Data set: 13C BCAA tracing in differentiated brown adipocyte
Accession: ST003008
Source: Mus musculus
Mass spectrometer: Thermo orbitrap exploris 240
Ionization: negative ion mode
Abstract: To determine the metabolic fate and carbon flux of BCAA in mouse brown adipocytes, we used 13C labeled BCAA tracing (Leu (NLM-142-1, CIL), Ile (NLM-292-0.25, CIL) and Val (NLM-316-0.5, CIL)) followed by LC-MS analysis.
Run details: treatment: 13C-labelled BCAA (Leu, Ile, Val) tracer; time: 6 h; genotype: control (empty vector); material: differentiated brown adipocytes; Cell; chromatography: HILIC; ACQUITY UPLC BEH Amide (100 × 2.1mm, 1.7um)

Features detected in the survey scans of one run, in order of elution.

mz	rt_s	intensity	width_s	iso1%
156.9908	425	2.7e5	7	-
200.0330	425	2.5e5	4	-
321.0804	425	2.5e5	3	-
343.0618	425	2.3e5	3	-
131.0462	425	2.3e5	5	-
203.0858	425	2.2e5	5	-
299.0064	425	2.0e5	5	-
345.0151	425	1.9e5	12	-
282.0335	425	1.8e5	4	-
344.1015	425	1.8e5	3	-
325.0770	425	1.7e5	4	-
130.0510	425	1.7e5	4	-
387.0258	425	1.6e5	12	-
203.9680	425	1.5e5	4	-
341.1084	425	1.4e5	4	-
165.0404	425	1.4e5	5	-
331.0448	425	1.4e5	7	-
327.1321	425	1.3e5	3	-
286.9739	425	1.3e5	6	-
311.1098	425	1.3e5	4	-
381.0088	425	1.2e5	7	-
164.0387	425	1.2e5	3	-
258.9823	425	1.2e5	5	-
260.9803	425	1.2e5	5	-
166.9837	425	1.2e5	6	-
410.9869	425	1.2e5	7	-
85.0294	425	1.2e5	4	-
253.0563	425	1.0e5	3	-
362.0850	425	1.0e5	3	-
333.1307	425	9.0e4	3	-
175.0248	425	8.7e4	3	-
113.0245	425	8.6e4	11	-
116.0353	425	8.3e4	8	-
401.1299	425	7.8e4	6	-
237.0619	425	7.5e4	6	-
337.0567	425	7.5e4	15	-
155.0018	426	9.7e5	9	-
222.0620	426	9.3e5	4	-
133.0143	426	5.5e5	5	-
114.0197	426	3.4e5	5	-
